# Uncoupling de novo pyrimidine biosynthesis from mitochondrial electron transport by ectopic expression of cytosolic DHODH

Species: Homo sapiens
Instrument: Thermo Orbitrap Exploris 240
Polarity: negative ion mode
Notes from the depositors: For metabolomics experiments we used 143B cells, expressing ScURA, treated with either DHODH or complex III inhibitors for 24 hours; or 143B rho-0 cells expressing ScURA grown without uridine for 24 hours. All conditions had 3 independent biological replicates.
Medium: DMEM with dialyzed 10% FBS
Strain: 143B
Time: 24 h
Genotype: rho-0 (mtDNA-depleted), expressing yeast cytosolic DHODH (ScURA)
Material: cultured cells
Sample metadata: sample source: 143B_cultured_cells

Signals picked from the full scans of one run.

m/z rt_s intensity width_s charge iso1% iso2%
586.822 965 3.0e5 37 - - -
256.918 965 1.5e5 7 - - -
146.025 965 1.4e5 10 - - -
94.993 968 1.8e5 13 - - -
89.043 968 1.8e5 18 - - -
165.041 969 2.0e5 27 - - -
68.996 970 1.3e5 8 - - -
78.959 972 4.9e5 46 - - -
115.076 972 1.5e5 6 - - -
428.821 972 1.4e5 17 - - -
60.999 973 6.0e5 9 - - -
60.986 973 6.0e5 8 - - -
234.923 973 3.4e5 13 - - -
185.118 973 2.1e5 21 - - -
131.071 973 2.1e5 29 - - -
592.830 974 4.3e5 60 - - -
249.885 974 2.4e5 45 - - -
185.155 974 1.8e5 18 - - -
60.968 974 1.5e5 7 - - -
116.929 974 6.2e5 5 - - -
176.961 974 2.8e5 25 - - -
285.271 974 2.0e5 53 - - -
194.906 974 1.7e5 8 - - -
410.849 974 1.5e5 7 - - -
768.794 975 2.5e5 21 - - -
394.871 975 1.6e5 22 - - -
658.829 975 1.3e5 7 - - -
570.848 976 6.8e5 76 - - -
256.918 976 1.7e5 10 - - -
91.022 977 8.4e5 13 - - -
128.997 977 1.8e5 10 - - -
60.986 978 5.3e5 9 - - -
272.934 978 1.3e5 10 - - -
372.890 979 2.6e5 57 - - -
84.009 979 2.1e5 8 - - -
213.186 980 2.0e5 8 - - -
83.025 981 4.8e5 8 - - -
106.041 981 4.3e5 4 - - -
724.830 981 3.9e5 52 - - -
374.878 981 3.0e5 47 - - -
82.030 981 2.4e5 10 - - -
86.025 981 1.7e5 18 - - -
88.040 982 1.2e5 7 - - -
166.994 983 1.3e5 22 - - -
61.000 984 4.8e5 5 - - -
234.936 984 2.7e5 38 - - -
157.087 984 2.1e5 66 - - -
199.134 984 1.6e5 22 - - -
216.925 985 2.2e5 86 - - -
281.161 985 2.0e5 71 - - -
572.824 985 1.7e5 7 - - -
199.000 985 1.4e5 14 - - -
102.056 985 1.3e5 7 - - -
162.982 985 1.2e5 13 - - -
102.064 986 1.5e5 7 - - -
352.924 986 1.5e5 11 - - -
293.176 986 1.0e5 10 - - -
117.019 987 2.3e5 100 - - -
191.020 988 2.8e5 33 - - -
735.820 988 1.6e5 7 - - -
394.884 989 6.9e5 114 - - -
256.240 989 1.5e5 9 - - -
428.822 989 1.4e5 5 - - -
184.961 989 1.4e5 24 - - -
570.836 989 1.3e5 7 - - -
274.882 990 1.2e6 23 1 17 -
269.249 990 1.9e5 11 - - -
105.056 990 1.1e5 9 - - -
61.000 991 4.7e5 9 - - -
116.929 991 3.7e5 5 - - -
91.040 991 1.4e5 7 - - -
128.997 992 1.4e5 38 - - -
218.921 993 2.1e5 26 - - -
297.243 994 2.7e5 10 - - -
406.840 994 1.5e5 9 - - -
256.918 994 1.3e5 10 - - -
68.014 996 2.4e5 5 - - -
84.009 996 1.9e5 18 - - -
702.848 996 1.6e5 16 - - -
185.155 997 1.8e5 33 - - -
768.794 998 2.5e5 17 - - -
410.849 998 2.0e5 52 - - -
526.884 1000 1.1e6 57 - - -
746.812 1000 3.6e5 33 - - -
78.959 1002 3.5e5 7 - - -
237.134 1002 2.7e5 27 - - -
636.848 1002 2.0e5 6 - - -
350.913 1002 1.6e5 8 - - -
89.043 1002 1.4e5 13 - - -
85.029 1003 2.1e5 21 - - -
548.866 1004 1.1e6 67 - - -
241.217 1004 2.9e5 13 - - -
570.836 1004 1.7e5 9 - - -
272.924 1004 2.8e5 50 - - -
428.822 1004 1.3e5 11 - - -
350.927 1004 1.1e5 9 - - -
83.025 1005 5.8e5 6 - - -
82.030 1005 2.2e5 19 - - -
131.071 1005 1.4e5 7 - - -
214.937 1006 3.9e5 58 - - -
647.839 1006 2.1e5 24 - - -
548.854 1006 1.6e5 50 - - -
115.076 1006 1.3e5 8 - - -
94.993 1007 2.2e5 40 - - -
90.971 1009 2.6e5 51 - - -
352.924 1010 1.9e5 14 - - -
768.794 1011 1.5e5 9 - - -
89.024 1012 7.0e5 164 - - -
143.108 1012 1.6e5 8 - - -
78.959 1013 3.9e5 19 - - -
406.840 1013 1.9e5 10 - - -
143.071 1013 1.9e5 104 - - -
269.249 1014 2.0e5 35 - - -
392.876 1014 1.5e5 7 - - -
157.087 1015 2.0e5 66 - - -
614.812 1015 1.4e5 9 - - -
91.022 1016 7.5e5 154 - - -
98.025 1016 3.9e5 10 - - -
86.025 1016 1.7e5 7 - - -
570.836 1016 1.4e5 8 - - -
68.996 1016 1.3e5 6 - - -
230.914 1017 2.7e5 7 - - -
199.134 1017 2.2e5 7 - - -
175.960 1019 2.3e5 20 - - -
85.030 1020 1.8e5 27 - - -
88.040 1020 1.2e5 12 - - -
199.000 1021 1.3e5 36 - - -
60.986 1022 5.7e5 4 - - -
388.867 1022 1.8e5 43 - - -
351.923 1022 1.5e5 7 - - -
116.929 1024 1.2e6 5 - - -
438.848 1024 2.0e5 8 - - -
89.043 1024 1.5e5 7 - - -
71.014 1025 1.4e5 10 - - -
213.149 1025 1.3e5 12 - - -
156.946 1026 1.1e6 13 - - -
428.822 1026 2.0e5 18 - - -
394.871 1026 1.8e5 37 - - -
94.993 1027 1.9e5 13 - - -
166.054 1028 4.8e5 50 - - -
84.009 1028 1.5e5 5 - - -
90.934 1030 1.5e5 8 - - -
185.155 1030 1.2e5 8 - - -
572.824 1031 1.6e5 9 - - -
68.996 1031 1.2e5 12 - - -
226.862 1032 4.3e5 26 - - -
78.959 1034 2.3e5 16 - - -
746.813 1034 1.7e5 11 - - -
285.271 1034 1.3e5 16 - - -
270.869 1034 1.2e5 7 - - -
60.986 1034 6.4e5 8 - - -
61.000 1034 4.1e5 4 - - -
61.012 1035 1.2e5 9 - - -
184.961 1037 2.0e5 40 - - -
185.118 1039 2.0e5 11 - - -
94.992 1040 2.5e5 6 - - -
614.812 1040 2.2e5 17 - - -
213.186 1040 1.9e5 8 - - -
157.123 1041 2.5e5 25 - - -
78.959 1041 2.3e5 23 - - -
199.134 1041 1.1e5 6 - - -
156.946 1042 7.9e5 10 - - -
410.848 1045 1.6e5 7 - - -
213.150 1045 1.6e5 7 - - -
162.960 1045 1.5e5 9 - - -
131.071 1045 1.1e5 8 - - -
396.860 1048 2.2e5 11 - - -
60.968 1048 2.1e5 10 - - -
256.918 1048 2.0e5 41 - - -
221.155 1049 2.3e5 23 - - -
102.056 1049 1.8e5 37 - - -
191.020 1049 1.2e5 7 - - -
165.041 1049 2.0e5 9 - - -
235.121 1050 4.4e5 16 - - -
212.913 1050 1.5e5 6 - - -
199.134 1050 1.3e5 5 - - -
156.946 1051 7.1e5 23 - - -
68.996 1051 1.5e5 9 - - -
87.045 1052 2.1e5 134 - - -
106.041 1053 1.9e5 18 - - -
89.043 1053 1.2e5 8 - - -
128.997 1055 2.5e5 16 - - -
408.026 1055 1.7e5 5 - - -
218.921 1056 2.9e5 58 - - -
129.056 1056 2.5e5 23 - - -
438.848 1057 2.6e5 19 - - -
281.249 1058 3.2e5 28 - - -
90.971 1058 1.9e5 21 - - -
85.030 1058 1.7e5 14 - - -
185.155 1058 1.4e5 8 - - -
316.897 1059 1.5e5 8 - - -
271.228 1060 1.8e5 8 - - -
269.249 1060 1.6e5 31 - - -
131.071 1060 1.4e5 9 - - -
293.176 1061 1.7e5 23 - - -
163.062 1062 2.4e5 88 - - -
258.913 1064 5.8e5 24 - - -
212.913 1064 1.9e5 9 - - -
157.123 1065 2.6e5 33 - - -
61.000 1066 5.3e5 7 - - -
94.993 1067 1.5e5 10 - - -
116.929 1068 1.1e6 4 - - -
281.161 1068 2.5e5 19 - - -
60.968 1068 1.4e5 9 - - -
162.960 1070 2.8e5 12 - - -
74.025 1071 2.0e5 6 - - -
298.906 1071 1.6e5 11 - - -
226.864 1072 4.3e5 18 - - -
117.019 1072 2.1e5 19 - - -
87.045 1072 1.7e5 28 - - -
199.000 1074 2.2e5 10 - - -
194.906 1075 8.2e5 8 - - -
100.986 1075 4.6e5 9 - - -
206.047 1076 1.4e5 13 - - -
60.999 1077 6.7e5 5 - - -
112.986 1077 5.8e5 25 - - -
185.118 1077 3.1e5 17 - - -
61.005 1077 2.5e5 14 - - -
85.030 1077 1.9e5 15 - - -
169.098 1077 1.1e5 8 - - -
166.994 1078 1.4e5 21 - - -
60.969 1078 1.2e5 11 - - -
226.862 1079 5.1e5 28 - - -
60.999 1081 4.7e5 5 - - -
98.967 1081 2.1e5 19 - - -
199.134 1081 1.4e5 7 - - -
205.160 1082 4.8e5 21 - - -
297.244 1083 2.7e5 39 - - -
281.161 1084 1.8e5 24 - - -
75.009 1086 5.9e5 62 - - -
269.249 1087 1.9e5 11 - - -
68.996 1089 1.7e5 9 - - -
98.967 1089 1.1e5 5 - - -
60.986 1090 5.8e5 8 - - -
128.997 1090 2.5e5 18 - - -
85.030 1090 2.2e5 10 - - -
194.906 1091 7.8e5 5 - - -
140.978 1092 2.4e5 23 - - -
74.025 1093 2.2e5 12 - - -
204.913 1093 1.5e5 6 - - -
156.946 1094 2.4e5 18 - - -
239.140 1095 3.6e5 16 - - -
184.968 1096 2.1e5 14 - - -
224.166 1097 2.2e5 34 - - -
60.986 1098 4.6e5 8 - - -
157.123 1098 2.7e5 43 - - -
185.118 1098 1.8e5 9 - - -
165.041 1098 1.7e5 14 - - -
221.155 1098 2.0e5 7 - - -
312.011 1099 1.4e5 8 - - -
85.030 1101 2.0e5 15 - - -
117.019 1102 2.0e5 23 - - -
84.009 1103 2.9e5 49 - - -
166.994 1104 1.8e5 11 - - -
115.040 1105 3.3e5 26 - - -
96.009 1106 1.5e5 10 - - -
89.043 1107 2.1e5 16 - - -
74.025 1107 1.7e5 6 - - -
218.921 1110 1.5e5 5 - - -
115.076 1112 1.8e5 7 - - -
226.862 1113 5.5e5 74 - - -
400.867 1113 2.0e5 12 - - -
224.166 1114 2.4e5 33 - - -
60.968 1114 1.2e5 5 - - -
285.271 1116 1.6e5 11 - - -
61.001 1118 2.1e5 9 - - -
199.000 1119 2.0e5 14 - - -
162.960 1121 4.9e5 43 - - -
131.071 1123 2.0e5 13 - - -
73.030 1124 4.6e5 33 - - -
312.914 1124 2.0e5 10 - - -
297.244 1125 2.9e5 37 - - -
257.240 1126 3.4e5 52 - - -
294.904 1126 2.8e5 32 - - -
244.906 1128 2.4e5 12 - - -
196.939 1129 3.4e5 8 - - -
269.249 1129 2.2e5 14 - - -
128.997 1130 2.6e5 70 - - -
221.155 1130 2.1e5 23 - - -
310.878 1130 1.4e5 14 - - -
281.161 1131 2.3e5 6 - - -
98.967 1131 1.6e5 16 - - -
312.011 1133 2.3e5 14 - - -
61.000 1134 6.8e5 8 - - -
84.009 1134 2.5e5 28 - - -
226.864 1135 4.6e5 10 - - -
184.961 1135 2.2e5 66 - - -
74.025 1135 1.5e5 8 - - -
122.968 1136 3.2e5 39 - - -
115.077 1136 1.9e5 14 - - -
290.029 1137 3.1e5 6 - - -
117.019 1139 2.3e5 10 - - -
184.968 1140 2.6e5 24 - - -
85.030 1140 2.1e5 54 - - -
80.012 1141 1.9e5 13 - - -
165.041 1142 1.7e5 7 - - -
269.249 1142 2.4e5 8 - - -
325.185 1142 1.5e5 6 - - -
162.982 1144 1.8e5 15 - - -
143.071 1144 1.7e5 7 - - -
400.867 1145 3.1e5 15 - - -
206.950 1145 2.3e5 39 - - -
102.064 1145 1.3e5 11 - - -
226.865 1147 4.2e5 7 - - -
312.011 1147 2.8e5 22 - - -
294.904 1149 1.8e5 5 - - -
131.071 1152 2.0e5 17 - - -
184.968 1152 1.5e5 9 - - -
293.176 1153 2.3e5 44 - - -
199.000 1154 2.4e5 20 - - -
290.029 1154 2.0e5 30 - - -
162.960 1156 5.4e5 21 - - -
157.087 1156 1.6e5 6 - - -
237.134 1157 2.8e5 32 - - -
312.914 1157 2.2e5 9 - - -
87.009 1158 2.0e5 25 - - -
188.939 1159 3.2e5 16 - - -
185.118 1159 2.5e5 19 - - -
101.024 1159 2.4e5 36 - - -
224.166 1163 1.4e5 12 - - -
60.999 1166 6.4e5 11 - - -
204.913 1166 2.5e5 69 - - -
228.932 1167 6.8e5 87 - - -
310.878 1167 2.3e5 9 - - -
294.904 1168 2.3e5 21 - - -
182.964 1169 6.4e5 78 - - -
226.864 1169 4.1e5 5 - - -
140.978 1169 3.4e5 16 - - -
143.071 1169 2.3e5 10 - - -
400.867 1170 2.6e5 15 - - -
325.184 1171 2.5e5 10 - - -
60.986 1173 6.0e5 11 - - -
226.863 1173 5.3e5 51 - - -
157.087 1173 1.5e5 10 - - -
87.009 1174 1.5e5 11 - - -
61.000 1175 6.2e5 11 - - -
61.006 1175 2.4e5 16 - - -
89.043 1175 1.5e5 24 - - -
84.009 1176 3.4e5 13 - - -
115.040 1177 2.7e5 10 - - -
129.056 1177 2.0e5 16 - - -
334.896 1178 3.1e5 29 - - -
146.966 1178 1.9e5 33 - - -
115.076 1179 1.9e5 15 - - -
206.950 1180 2.4e5 19 - - -
143.108 1180 2.1e5 10 - - -
116.929 1181 1.4e5 11 - - -
226.865 1182 3.7e5 6 - - -
87.045 1182 2.2e5 62 - - -
64.001 1183 1.4e5 8 - - -
221.155 1184 2.4e5 6 - - -
244.906 1185 2.7e5 77 - - -
294.904 1185 2.5e5 18 - - -
131.071 1185 1.8e5 10 - - -
61.000 1187 6.0e5 6 - - -
73.030 1187 4.4e5 54 - - -
184.968 1187 2.6e5 10 - - -
61.000 1188 5.7e5 11 - - -
60.986 1188 5.6e5 4 - - -
204.913 1188 2.8e5 14 - - -
85.030 1189 2.2e5 35 - - -
140.978 1190 2.2e5 16 - - -
102.064 1192 1.6e5 9 - - -
205.160 1194 1.9e5 10 - - -
271.228 1194 1.4e5 8 - - -
112.986 1195 9.8e5 64 - - -
290.029 1195 1.3e5 8 - - -
129.056 1196 2.4e5 26 - - -
185.155 1196 1.4e5 5 - - -
60.999 1197 6.1e5 10 - - -
199.000 1197 2.2e5 63 - - -
71.014 1197 1.7e5 11 - - -
143.108 1199 1.3e5 6 - - -
325.184 1200 1.9e5 9 - - -
281.161 1202 1.9e5 13 - - -
185.118 1204 2.0e5 37 - - -
206.950 1204 1.6e5 15 - - -
224.166 1204 1.5e5 9 - - -
89.043 1205 2.4e5 15 - - -
169.098 1205 1.9e5 6 - - -
312.914 1206 1.8e5 8 - - -
68.996 1208 1.7e5 9 - - -
103.999 1208 1.7e5 8 - - -
61.000 1210 5.9e5 13 - - -
87.009 1210 1.7e5 21 - - -
61.006 1211 1.8e5 19 - - -
293.176 1212 3.3e5 12 - - -
325.184 1213 2.3e5 10 - - -
205.160 1213 1.7e5 17 - - -
310.878 1213 1.7e5 13 - - -
312.914 1214 1.9e5 12 - - -
238.128 1214 1.3e5 5 - - -
269.249 1215 2.3e5 24 - - -
60.986 1217 6.9e5 12 - - -
89.043 1217 2.5e5 31 - - -
311.169 1217 1.4e5 7 - - -
162.982 1219 1.9e5 7 - - -
165.041 1220 1.7e5 10 - - -
60.969 1220 1.5e5 16 - - -
61.000 1221 7.8e5 4 - - -
